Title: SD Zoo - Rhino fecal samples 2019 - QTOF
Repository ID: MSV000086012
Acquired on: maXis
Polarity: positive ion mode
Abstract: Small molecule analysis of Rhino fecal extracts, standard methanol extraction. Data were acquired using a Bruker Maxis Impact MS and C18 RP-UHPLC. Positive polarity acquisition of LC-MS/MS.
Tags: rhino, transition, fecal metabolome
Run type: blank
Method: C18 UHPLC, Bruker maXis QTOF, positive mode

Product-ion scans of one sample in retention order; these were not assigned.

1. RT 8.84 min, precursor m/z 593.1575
strong (>30%): 167.0560 239.0955 285.0093 299.0613 355.0699 356.0698
medium (5-30%): 73.0469 123.0421 266.9998 286.0107 287.0078 303.0193 357.0667 418.9944

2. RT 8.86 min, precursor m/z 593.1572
strong (>30%): 167.0562 239.0948 285.0098 299.0624 355.0699 356.0707
medium (5-30%): 73.0475 149.0449 240.0958 286.0095 300.0633 303.0210 357.0674 418.9946

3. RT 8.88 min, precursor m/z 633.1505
strong (>30%): 633.1494
medium (5-30%): 357.0680
weak (<5%): 123.0421 223.0637 225.0592 285.0083 287.0082 299.0629 300.0640 301.0594 355.0691 356.0708 358.0692 361.0260

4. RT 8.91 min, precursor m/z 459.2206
strong (>30%): 123.0417 137.0570 171.0162 181.0842 183.0623 197.0788 237.1115 255.1204 269.1327
medium (5-30%): 121.0623 165.0522 179.0667 195.0996 329.1586

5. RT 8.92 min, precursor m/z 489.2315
strong (>30%): 123.0423 137.0575 181.0832 197.0784 209.0788 237.1092 255.1217
medium (5-30%): 179.0681 195.0993 211.0926 223.0937 269.1345 283.1136 487.3753

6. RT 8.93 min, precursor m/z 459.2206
strong (>30%): 123.0415 137.0569 179.0682 181.0828 183.0648 197.0780 237.1092 255.1202 269.1350
medium (5-30%): 121.0633 165.0533 171.0139 193.0828 329.1569

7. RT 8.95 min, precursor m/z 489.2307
strong (>30%): 123.0417 137.0573 197.0793 209.0780 211.0958
medium (5-30%): 165.0521 171.0158 181.0825 210.0809 223.0965 237.1081 255.1205 283.1128 487.3771

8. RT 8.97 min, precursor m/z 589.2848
strong (>30%): 123.0423 137.0578 181.0835 197.0777 211.0948 237.1107 255.1205 329.1574 587.5494
medium (5-30%): 195.0995 209.0782 311.1467 587.3013 587.4629

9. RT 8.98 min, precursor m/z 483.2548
strong (>30%): 123.0418 181.0845 195.0999 209.0794 223.0949 237.1116 267.1214 295.1515 483.2495
medium (5-30%): 121.0649 137.0580 179.0673 193.0827 235.1305

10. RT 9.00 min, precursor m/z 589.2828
strong (>30%): 123.0419 137.0582 181.0830 197.0793 211.0936 237.1111 255.1226 587.5483
medium (5-30%): 179.0661 195.1005 209.0786 223.0947 587.3046 587.4603

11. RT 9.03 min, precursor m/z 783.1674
strong (>30%): 783.1666
medium (5-30%): 123.0432 181.0846 197.0797 209.0790 781.1895
weak (<5%): 137.0582 195.1000 221.1138 223.0940 237.1120 255.1230 341.1564 403.1933

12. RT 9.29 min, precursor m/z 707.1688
strong (>30%): 707.1683
medium (5-30%): 357.0677
weak (<5%): 123.0414 137.0571 181.0828 197.0803 223.0631 237.1115 299.0625 301.0654 329.1559 355.0685 356.0697 358.0662
